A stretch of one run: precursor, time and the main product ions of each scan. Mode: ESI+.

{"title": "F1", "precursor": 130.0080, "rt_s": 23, "ms2": [[97.008, 1.00], [120.024, 0.26], [88.953, 0.21], [78.998, 0.19], [84.045, 0.13], [106.963, 0.04], [60.987, 0.04], [130.008, 0.04], [74.024, 0.04]]}

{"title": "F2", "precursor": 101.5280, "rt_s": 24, "ms2": [[56.965, 1.00], [79.018, 0.56], [88.023, 0.20], [70.013, 0.17]]}

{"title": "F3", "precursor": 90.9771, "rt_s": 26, "ms2": [[56.965, 1.00], [79.018, 0.14], [77.013, 0.10], [88.024, 0.08], [68.008, 0.05], [70.013, 0.03], [86.019, 0.03]]}

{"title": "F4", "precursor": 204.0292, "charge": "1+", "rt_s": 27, "ms2": [[84.960, 1.00], [163.002, 0.59], [116.997, 0.20], [98.987, 0.19], [102.971, 0.16], [56.965, 0.16], [144.992, 0.14], [135.008, 0.14], [180.959, 0.08], [181.012, 0.05]]}

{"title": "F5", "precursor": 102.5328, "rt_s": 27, "ms2": [[56.965, 1.00], [79.018, 0.42], [88.024, 0.23], [70.013, 0.10]]}

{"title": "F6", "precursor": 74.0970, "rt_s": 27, "ms2": [[74.097, 1.00], [56.050, 0.38], [57.034, 0.14], [57.045, 0.10], [71.030, 0.02]]}

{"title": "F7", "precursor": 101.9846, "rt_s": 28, "ms2": [[56.965, 1.00], [79.018, 0.51], [88.023, 0.23], [70.013, 0.14]]}

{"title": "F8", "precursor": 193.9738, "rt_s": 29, "ms2": [[135.044, 1.00], [58.066, 0.24], [107.049, 0.16]]}

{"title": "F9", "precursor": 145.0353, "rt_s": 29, "ms2": [[122.019, 1.00], [84.960, 0.27], [97.008, 0.12], [78.998, 0.06], [116.997, 0.05], [60.987, 0.05], [56.965, 0.05], [102.971, 0.04], [98.987, 0.04], [135.008, 0.04]]}

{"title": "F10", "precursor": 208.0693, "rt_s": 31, "ms2": [[184.969, 1.00], [174.985, 0.53], [84.960, 0.23], [148.037, 0.08], [156.974, 0.07], [143.997, 0.05], [208.069, 0.05], [102.970, 0.04], [158.990, 0.03]]}

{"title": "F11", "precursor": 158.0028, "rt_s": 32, "ms2": [[125.003, 1.00], [97.008, 0.69], [106.992, 0.59], [78.998, 0.24], [84.960, 0.05], [148.018, 0.04], [130.008, 0.04]]}

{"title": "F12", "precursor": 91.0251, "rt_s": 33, "ms2": [[56.965, 1.00], [79.018, 0.13], [88.023, 0.07], [77.013, 0.06], [70.013, 0.04]]}

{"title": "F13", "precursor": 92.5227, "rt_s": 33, "ms2": [[60.958, 1.00], [81.015, 0.17], [90.020, 0.06]]}

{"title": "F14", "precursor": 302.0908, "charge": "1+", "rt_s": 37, "ms2": [[84.960, 1.00], [191.023, 0.45], [102.970, 0.13], [173.013, 0.07], [209.033, 0.05], [278.898, 0.04], [98.976, 0.03], [120.981, 0.03]]}

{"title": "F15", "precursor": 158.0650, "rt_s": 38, "ms2": [[98.976, 1.00], [116.986, 0.92], [134.996, 0.58], [56.965, 0.11], [61.029, 0.05], [153.007, 0.04], [140.002, 0.04], [125.003, 0.04]]}

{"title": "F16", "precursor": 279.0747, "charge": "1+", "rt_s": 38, "ms2": [[84.960, 1.00], [191.022, 0.41], [102.970, 0.23], [149.023, 0.21], [120.979, 0.20], [208.955, 0.15], [209.032, 0.13], [138.989, 0.12], [173.012, 0.06]]}

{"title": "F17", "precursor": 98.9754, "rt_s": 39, "ms2": [[56.965, 1.00], [87.004, 0.65], [98.976, 0.44], [88.005, 0.24], [97.010, 0.14], [71.952, 0.12], [72.938, 0.11], [96.010, 0.09], [77.999, 0.08], [90.948, 0.08]]}

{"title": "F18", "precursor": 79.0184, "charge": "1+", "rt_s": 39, "ms2": [[56.965, 1.00], [61.029, 0.42], [79.022, 0.14], [67.510, 0.13], [63.998, 0.11], [76.516, 0.09], [58.505, 0.07], [79.018, 0.03]]}

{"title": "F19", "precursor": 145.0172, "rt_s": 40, "ms2": [[122.019, 1.00], [56.965, 0.74], [84.960, 0.23], [97.008, 0.12], [78.998, 0.05], [135.008, 0.04], [121.966, 0.04], [102.971, 0.04], [60.987, 0.04], [104.009, 0.03]]}

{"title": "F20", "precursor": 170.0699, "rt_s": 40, "ms2": [[98.976, 1.00], [116.986, 0.85], [134.996, 0.46], [84.960, 0.17], [56.965, 0.14], [61.029, 0.09], [158.012, 0.09], [119.019, 0.07], [140.002, 0.06], [126.044, 0.04]]}

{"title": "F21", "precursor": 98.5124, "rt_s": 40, "ms2": [[56.965, 1.00], [87.004, 0.38], [72.938, 0.05], [77.999, 0.04], [71.953, 0.04], [96.009, 0.04], [90.948, 0.04]]}

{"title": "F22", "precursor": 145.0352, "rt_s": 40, "ms2": [[122.019, 1.00], [56.965, 0.77], [84.960, 0.21], [97.008, 0.14], [78.998, 0.06], [121.966, 0.05], [135.008, 0.04], [102.971, 0.04], [116.997, 0.03], [145.035, 0.03]]}

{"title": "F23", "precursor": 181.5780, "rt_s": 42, "ms2": [[116.986, 1.00], [98.976, 0.95], [134.996, 0.73], [56.965, 0.13], [158.012, 0.08], [140.002, 0.06], [176.980, 0.06], [153.007, 0.05]]}

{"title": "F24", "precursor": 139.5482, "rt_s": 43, "ms2": [[98.976, 1.00], [116.986, 0.73], [134.996, 0.29], [56.965, 0.20], [74.097, 0.11]]}

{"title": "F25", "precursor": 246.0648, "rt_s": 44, "ms2": [[98.976, 1.00], [116.986, 0.80], [205.038, 0.50], [134.996, 0.47], [176.023, 0.19], [175.984, 0.15], [176.046, 0.15], [174.984, 0.14], [199.985, 0.13], [228.017, 0.12]]}

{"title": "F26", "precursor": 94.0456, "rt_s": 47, "ms2": [[71.030, 1.00], [80.035, 0.23], [62.024, 0.05]]}

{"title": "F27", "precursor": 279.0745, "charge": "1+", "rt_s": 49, "ms2": [[84.960, 1.00], [191.022, 0.50], [149.023, 0.38], [102.970, 0.28], [208.955, 0.18], [120.979, 0.16], [209.032, 0.11], [138.989, 0.08], [254.910, 0.04], [173.012, 0.04]]}

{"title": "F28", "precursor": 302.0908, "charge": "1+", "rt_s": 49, "ms2": [[84.960, 1.00], [191.023, 0.50], [102.970, 0.14], [278.895, 0.09], [173.012, 0.08], [209.033, 0.03]]}

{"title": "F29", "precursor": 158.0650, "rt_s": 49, "ms2": [[98.976, 1.00], [116.986, 0.90], [134.996, 0.54], [56.965, 0.12], [153.007, 0.04], [125.003, 0.04], [140.002, 0.03]]}

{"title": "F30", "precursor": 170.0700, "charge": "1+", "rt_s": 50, "ms2": [[98.976, 1.00], [116.986, 0.81], [134.996, 0.45], [84.960, 0.38], [56.965, 0.14], [119.019, 0.10], [158.012, 0.09], [61.029, 0.08], [102.970, 0.07], [140.002, 0.06]]}

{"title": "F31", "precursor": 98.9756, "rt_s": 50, "ms2": [[56.965, 1.00], [87.004, 0.72], [98.976, 0.38], [88.005, 0.21], [97.010, 0.12], [71.952, 0.11], [77.999, 0.11], [72.938, 0.09], [90.948, 0.06], [96.010, 0.06]]}

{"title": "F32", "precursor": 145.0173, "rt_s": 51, "ms2": [[122.019, 1.00], [56.965, 0.50], [84.960, 0.17], [97.008, 0.13], [78.997, 0.06], [60.987, 0.04], [104.009, 0.03]]}

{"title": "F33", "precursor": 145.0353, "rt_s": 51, "ms2": [[122.019, 1.00], [56.965, 0.47], [84.960, 0.17], [97.008, 0.12], [78.998, 0.06], [60.987, 0.03], [104.009, 0.03], [145.035, 0.03], [102.970, 0.03], [135.008, 0.03]]}

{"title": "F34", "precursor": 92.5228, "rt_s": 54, "ms2": [[60.958, 1.00], [64.037, 0.21], [63.033, 0.20], [81.015, 0.15], [90.020, 0.10]]}

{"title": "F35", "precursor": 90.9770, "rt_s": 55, "ms2": [[56.966, 1.00], [63.033, 0.45], [79.018, 0.15], [88.024, 0.09], [62.032, 0.06], [70.013, 0.04], [61.029, 0.04]]}

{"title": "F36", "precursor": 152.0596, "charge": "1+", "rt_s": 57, "ms2": [[98.976, 1.00], [116.986, 0.93], [134.996, 0.66], [61.029, 0.43], [124.015, 0.20], [56.965, 0.18], [129.020, 0.14], [101.025, 0.10], [92.950, 0.09], [106.004, 0.07]]}

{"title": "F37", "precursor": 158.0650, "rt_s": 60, "ms2": [[116.986, 1.00], [98.976, 0.97], [134.996, 0.72], [56.965, 0.11], [125.002, 0.08], [97.008, 0.05], [106.992, 0.05], [153.007, 0.05], [140.002, 0.05]]}

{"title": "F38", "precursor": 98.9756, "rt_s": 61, "ms2": [[56.965, 1.00], [87.004, 0.79], [98.976, 0.35], [88.005, 0.22], [72.938, 0.15], [77.999, 0.12], [97.010, 0.11], [90.948, 0.10], [71.952, 0.09], [96.010, 0.08]]}

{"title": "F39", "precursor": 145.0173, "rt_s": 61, "ms2": [[122.019, 1.00], [56.965, 0.30], [84.960, 0.17], [97.008, 0.12], [78.997, 0.06], [116.997, 0.03], [104.009, 0.03], [102.971, 0.03], [60.987, 0.03]]}

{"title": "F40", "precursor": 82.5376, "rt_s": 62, "ms2": [[71.030, 1.00], [56.966, 0.21], [80.035, 0.19], [62.024, 0.07], [58.961, 0.03]]}

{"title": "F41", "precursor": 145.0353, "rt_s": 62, "ms2": [[122.019, 1.00], [56.966, 0.27], [84.960, 0.17], [97.008, 0.12], [78.998, 0.06], [102.971, 0.04], [104.009, 0.04], [145.035, 0.04], [60.987, 0.03], [135.008, 0.03]]}

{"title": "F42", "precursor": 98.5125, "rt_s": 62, "ms2": [[56.965, 1.00], [87.004, 0.33], [96.010, 0.04], [72.938, 0.04], [77.999, 0.04], [90.948, 0.03]]}

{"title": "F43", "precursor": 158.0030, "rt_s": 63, "ms2": [[116.986, 1.00], [98.976, 0.98], [134.996, 0.72], [56.965, 0.12], [125.003, 0.10], [97.008, 0.06], [106.992, 0.06], [153.007, 0.06], [140.002, 0.04]]}

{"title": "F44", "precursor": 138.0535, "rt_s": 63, "ms2": [[98.976, 1.00], [116.986, 0.89], [134.997, 0.78], [138.055, 0.45], [56.965, 0.32], [128.951, 0.23], [55.935, 0.22], [114.971, 0.20], [110.060, 0.14], [61.029, 0.13]]}

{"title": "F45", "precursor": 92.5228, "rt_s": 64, "ms2": [[60.958, 1.00], [81.015, 0.18], [90.020, 0.08], [63.033, 0.08], [56.965, 0.06], [64.037, 0.06]]}

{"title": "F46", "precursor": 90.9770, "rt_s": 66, "ms2": [[56.965, 1.00], [63.033, 0.19], [79.018, 0.13], [88.023, 0.05], [70.013, 0.04]]}

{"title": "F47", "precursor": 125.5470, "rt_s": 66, "ms2": [[84.960, 1.00], [98.976, 0.39], [116.986, 0.20], [56.965, 0.12], [102.971, 0.09], [97.992, 0.04]]}

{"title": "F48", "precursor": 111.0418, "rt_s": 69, "ms2": [[88.005, 1.00], [97.010, 0.72], [56.965, 0.30], [77.013, 0.27], [88.024, 0.16], [68.008, 0.09], [86.019, 0.06], [60.045, 0.05], [79.018, 0.04], [83.061, 0.04]]}

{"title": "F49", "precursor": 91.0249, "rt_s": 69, "ms2": [[56.965, 1.00], [63.033, 0.12], [79.018, 0.12], [88.024, 0.06], [70.013, 0.04]]}

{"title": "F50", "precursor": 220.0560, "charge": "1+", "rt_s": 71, "ms2": [[84.960, 1.00], [196.940, 0.78], [169.009, 0.55], [141.014, 0.40], [197.040, 0.36], [102.971, 0.18], [214.947, 0.17], [56.966, 0.17], [205.938, 0.16], [194.943, 0.13]]}

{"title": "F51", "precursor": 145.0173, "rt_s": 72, "ms2": [[122.019, 1.00], [84.960, 0.15], [56.965, 0.15], [97.008, 0.12], [78.998, 0.05], [60.987, 0.03]]}

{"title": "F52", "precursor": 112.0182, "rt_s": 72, "ms2": [[89.002, 1.00], [98.008, 0.57], [77.013, 0.46], [56.965, 0.34], [70.942, 0.20], [86.018, 0.15], [68.008, 0.14], [61.040, 0.09], [84.081, 0.08], [88.953, 0.07]]}

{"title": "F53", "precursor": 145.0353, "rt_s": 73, "ms2": [[122.019, 1.00], [84.960, 0.16], [56.966, 0.13], [97.008, 0.12], [78.998, 0.06], [60.987, 0.04], [145.035, 0.04], [102.971, 0.03], [104.009, 0.03]]}

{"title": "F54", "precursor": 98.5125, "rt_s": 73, "ms2": [[56.965, 1.00], [87.004, 0.32], [77.999, 0.04], [96.010, 0.03], [72.938, 0.03]]}

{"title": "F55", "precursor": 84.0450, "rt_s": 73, "ms2": [[84.045, 1.00], [56.050, 0.22], [72.028, 0.07], [60.958, 0.06], [81.033, 0.01]]}

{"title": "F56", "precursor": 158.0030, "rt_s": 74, "ms2": [[116.986, 1.00], [98.976, 0.93], [134.996, 0.74], [125.003, 0.30], [97.008, 0.21], [106.992, 0.19], [56.966, 0.14], [78.998, 0.07], [153.007, 0.06], [140.002, 0.04]]}

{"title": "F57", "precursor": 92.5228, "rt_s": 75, "ms2": [[60.958, 1.00], [81.015, 0.16], [90.020, 0.10], [50.982, 0.09], [72.010, 0.05], [64.037, 0.04], [56.965, 0.04], [63.033, 0.03]]}

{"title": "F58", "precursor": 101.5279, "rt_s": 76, "ms2": [[56.965, 1.00], [79.018, 0.56], [88.024, 0.19], [70.013, 0.17], [61.029, 0.04]]}

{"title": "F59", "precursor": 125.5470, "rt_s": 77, "ms2": [[84.960, 1.00], [98.976, 0.16], [102.971, 0.10], [116.986, 0.09], [56.965, 0.06]]}

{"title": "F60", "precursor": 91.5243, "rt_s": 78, "ms2": [[56.965, 1.00], [63.033, 0.63], [77.013, 0.18], [58.961, 0.13], [50.982, 0.09], [68.008, 0.08], [62.033, 0.08], [61.029, 0.07], [68.012, 0.06], [86.018, 0.05]]}

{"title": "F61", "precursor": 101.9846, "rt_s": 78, "ms2": [[56.965, 1.00], [79.018, 0.53], [88.024, 0.25], [70.013, 0.13], [61.029, 0.03]]}

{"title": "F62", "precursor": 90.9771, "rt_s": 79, "ms2": [[56.965, 1.00], [79.018, 0.13], [63.033, 0.07], [88.024, 0.07], [70.013, 0.04]]}

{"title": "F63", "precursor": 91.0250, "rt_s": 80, "ms2": [[56.965, 1.00], [79.018, 0.14], [63.033, 0.06], [88.024, 0.06], [70.013, 0.03]]}

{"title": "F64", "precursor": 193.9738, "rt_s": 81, "ms2": [[135.044, 1.00], [58.066, 0.25], [107.049, 0.20], [124.015, 0.18], [152.046, 0.10], [164.029, 0.03]]}

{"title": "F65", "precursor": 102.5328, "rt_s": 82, "ms2": [[56.965, 1.00], [79.018, 0.39], [88.024, 0.19], [70.013, 0.11]]}

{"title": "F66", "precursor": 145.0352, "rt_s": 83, "ms2": [[122.019, 1.00], [84.960, 0.14], [97.008, 0.12], [56.965, 0.06], [78.998, 0.06], [60.987, 0.05], [104.009, 0.04]]}

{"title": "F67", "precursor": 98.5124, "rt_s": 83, "ms2": [[56.965, 1.00], [87.004, 0.27], [77.999, 0.04]]}

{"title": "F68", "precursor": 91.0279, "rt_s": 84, "ms2": [[56.965, 1.00], [79.018, 0.16], [88.024, 0.07], [63.033, 0.06], [70.013, 0.04]]}

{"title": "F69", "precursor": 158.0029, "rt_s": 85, "ms2": [[125.003, 1.00], [116.986, 0.81], [98.976, 0.78], [134.996, 0.66], [97.008, 0.65], [106.992, 0.59], [78.998, 0.25], [56.965, 0.12], [84.960, 0.05], [153.007, 0.05]]}

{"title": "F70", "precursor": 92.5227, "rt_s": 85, "ms2": [[60.958, 1.00], [81.015, 0.14], [50.982, 0.14], [90.020, 0.09], [56.965, 0.04], [72.009, 0.03]]}

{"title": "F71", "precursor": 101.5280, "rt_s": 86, "ms2": [[56.965, 1.00], [79.018, 0.59], [70.013, 0.19], [88.024, 0.19]]}

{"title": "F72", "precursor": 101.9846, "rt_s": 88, "ms2": [[56.966, 1.00], [79.018, 0.52], [88.024, 0.21], [70.013, 0.14]]}

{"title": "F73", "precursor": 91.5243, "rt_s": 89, "ms2": [[56.965, 1.00], [63.033, 0.32], [77.013, 0.15], [58.961, 0.14], [68.008, 0.09], [86.019, 0.06], [50.982, 0.04], [68.012, 0.04], [79.019, 0.04], [61.040, 0.04]]}

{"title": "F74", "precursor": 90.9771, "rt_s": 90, "ms2": [[56.965, 1.00], [79.018, 0.15], [88.023, 0.06], [63.033, 0.04], [70.013, 0.04]]}

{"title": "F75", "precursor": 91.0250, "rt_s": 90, "ms2": [[56.965, 1.00], [79.018, 0.16], [88.024, 0.06], [70.013, 0.04], [63.033, 0.04]]}

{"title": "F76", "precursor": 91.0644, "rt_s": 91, "ms2": [[56.965, 1.00], [79.018, 0.15], [88.023, 0.07], [63.033, 0.05], [70.013, 0.04], [77.013, 0.03]]}

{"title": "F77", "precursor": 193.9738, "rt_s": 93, "ms2": [[135.044, 1.00], [58.066, 0.26], [107.049, 0.18], [124.015, 0.08], [152.046, 0.03]]}

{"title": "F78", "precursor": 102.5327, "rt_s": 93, "ms2": [[56.965, 1.00], [79.018, 0.43], [88.024, 0.21], [70.013, 0.12]]}

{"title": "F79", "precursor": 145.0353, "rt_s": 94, "ms2": [[122.019, 1.00], [84.960, 0.15], [97.008, 0.10], [78.997, 0.06], [60.987, 0.05], [104.009, 0.04]]}

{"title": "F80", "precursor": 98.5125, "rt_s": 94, "ms2": [[56.965, 1.00], [87.004, 0.26], [77.999, 0.04]]}

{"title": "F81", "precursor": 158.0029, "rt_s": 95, "ms2": [[125.003, 1.00], [97.008, 0.66], [106.992, 0.59], [116.986, 0.32], [98.976, 0.32], [134.996, 0.24], [78.998, 0.22], [56.965, 0.07], [148.018, 0.03], [84.960, 0.03]]}

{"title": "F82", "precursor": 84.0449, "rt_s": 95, "ms2": [[84.045, 1.00], [56.050, 0.21], [72.028, 0.09], [60.958, 0.08], [81.034, 0.02]]}

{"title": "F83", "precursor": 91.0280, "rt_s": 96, "ms2": [[56.965, 1.00], [79.018, 0.16], [88.024, 0.07], [70.013, 0.04]]}

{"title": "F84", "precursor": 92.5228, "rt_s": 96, "ms2": [[60.958, 1.00], [81.015, 0.14], [90.020, 0.09], [59.962, 0.04], [72.009, 0.04]]}

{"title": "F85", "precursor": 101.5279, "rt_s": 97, "ms2": [[56.965, 1.00], [79.018, 0.56], [88.024, 0.18], [70.013, 0.18]]}

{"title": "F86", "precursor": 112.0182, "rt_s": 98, "ms2": [[89.002, 1.00], [98.008, 0.60], [77.013, 0.48], [56.965, 0.33], [86.018, 0.23], [70.942, 0.19], [68.008, 0.18], [61.040, 0.10], [88.953, 0.09], [84.081, 0.08]]}

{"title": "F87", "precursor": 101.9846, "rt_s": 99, "ms2": [[56.965, 1.00], [79.018, 0.52], [88.023, 0.25], [70.013, 0.13]]}

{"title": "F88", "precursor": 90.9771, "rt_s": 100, "ms2": [[56.965, 1.00], [79.018, 0.15], [88.024, 0.06], [70.013, 0.04]]}

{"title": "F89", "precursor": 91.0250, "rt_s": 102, "ms2": [[56.965, 1.00], [79.018, 0.17], [88.024, 0.10], [70.013, 0.05]]}

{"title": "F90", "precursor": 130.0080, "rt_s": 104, "ms2": [[97.008, 1.00], [88.953, 0.28], [120.024, 0.27], [78.997, 0.19], [84.045, 0.16], [106.963, 0.05], [74.024, 0.05], [60.987, 0.04], [130.008, 0.04], [102.013, 0.03]]}

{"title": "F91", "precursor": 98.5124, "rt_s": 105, "ms2": [[56.965, 1.00], [87.004, 0.25], [77.999, 0.04]]}

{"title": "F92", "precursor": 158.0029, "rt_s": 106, "ms2": [[125.003, 1.00], [97.008, 0.70], [106.992, 0.56], [78.998, 0.21], [116.986, 0.20], [98.976, 0.18], [134.996, 0.14], [56.965, 0.06], [148.018, 0.03], [84.960, 0.03]]}

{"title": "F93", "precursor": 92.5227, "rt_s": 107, "ms2": [[60.958, 1.00], [81.015, 0.15], [90.020, 0.13], [59.962, 0.05], [56.965, 0.04], [72.010, 0.04]]}

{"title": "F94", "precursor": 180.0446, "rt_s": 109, "ms2": [[174.985, 1.00], [56.965, 0.17], [156.974, 0.13], [97.992, 0.06], [116.002, 0.04]]}

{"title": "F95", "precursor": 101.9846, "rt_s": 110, "ms2": [[56.965, 1.00], [79.018, 0.56], [88.024, 0.25], [70.013, 0.13]]}

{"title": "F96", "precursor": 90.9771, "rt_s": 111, "ms2": [[56.965, 1.00], [79.018, 0.13], [88.024, 0.07], [70.013, 0.04]]}

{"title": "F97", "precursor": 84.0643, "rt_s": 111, "ms2": [[56.050, 1.00], [72.028, 0.25], [60.958, 0.20], [81.034, 0.05]]}

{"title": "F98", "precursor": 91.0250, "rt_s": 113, "ms2": [[56.965, 1.00], [79.018, 0.13], [88.023, 0.06], [70.013, 0.04]]}

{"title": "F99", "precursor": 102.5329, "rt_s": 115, "ms2": [[56.965, 1.00], [79.018, 0.41], [88.024, 0.21], [70.013, 0.10]]}

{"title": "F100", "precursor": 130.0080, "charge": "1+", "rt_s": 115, "ms2": [[97.008, 1.00], [120.024, 0.27], [88.953, 0.27], [78.998, 0.20], [84.045, 0.15], [106.963, 0.06], [74.024, 0.05], [60.987, 0.04], [130.008, 0.04]]}

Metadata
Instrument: Q Exactive Plus
This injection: extract: methanol/dichloromethane/ethyl acetate/acetonitrile 1:1:1:1; setting: city: Ladera Ranch; state: CA; method: C18 reverse phase, positive mode, Q Exactive Plus; material: backyard soil
Data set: Universtiy of Oklahoma USA soils 2019
MassIVE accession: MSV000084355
